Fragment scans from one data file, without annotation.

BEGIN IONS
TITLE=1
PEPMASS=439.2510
67.278 53
165.112 56
218.000 55
389.251 100
END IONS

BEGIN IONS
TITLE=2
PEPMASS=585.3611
83.086 24
85.102 43
117.091 37
133.086 100
177.112 83
221.139 74
309.191 25
397.243 24
535.361 40
END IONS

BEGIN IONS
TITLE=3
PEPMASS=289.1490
57.071 27
89.060 48
133.086 55
239.149 100
END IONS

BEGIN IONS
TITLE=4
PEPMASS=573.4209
89.060 98
97.101 28
117.091 31
130.086 44
241.253 28
523.421 100
END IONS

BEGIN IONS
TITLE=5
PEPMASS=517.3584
57.071 89
69.071 26
83.086 46
117.091 100
131.107 51
161.118 62
175.097 30
177.112 95
219.123 24
221.139 56
239.149 31
317.269 23
367.234 30
423.332 33
467.358 65
END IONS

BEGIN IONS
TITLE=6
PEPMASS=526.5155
57.034 56
143.070 42
144.066 100
476.515 45
END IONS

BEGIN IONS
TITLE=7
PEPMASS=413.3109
85.102 40
169.195 28
212.100 45
257.248 100
363.311 41
END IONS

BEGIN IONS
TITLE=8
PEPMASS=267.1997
100.076 29
199.189 100
217.200 81
END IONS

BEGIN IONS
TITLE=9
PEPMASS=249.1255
85.102 44
87.045 35
97.102 27
117.091 34
133.086 100
155.099 34
199.125 53
END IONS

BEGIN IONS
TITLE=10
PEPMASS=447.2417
85.102 72
105.070 29
133.086 95
161.117 62
175.096 28
177.112 100
226.217 56
239.149 30
265.165 39
273.226 24
283.175 41
343.757 25
397.242 27
END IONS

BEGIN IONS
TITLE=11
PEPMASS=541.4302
57.071 46
83.086 23
85.102 43
117.091 25
133.086 100
221.139 27
491.430 25
END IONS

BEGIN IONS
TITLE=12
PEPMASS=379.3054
71.086 73
83.086 34
89.060 100
111.117 36
117.091 50
130.087 45
131.107 34
221.138 27
267.000 41
283.031 26
283.176 35
323.207 24
329.305 58
END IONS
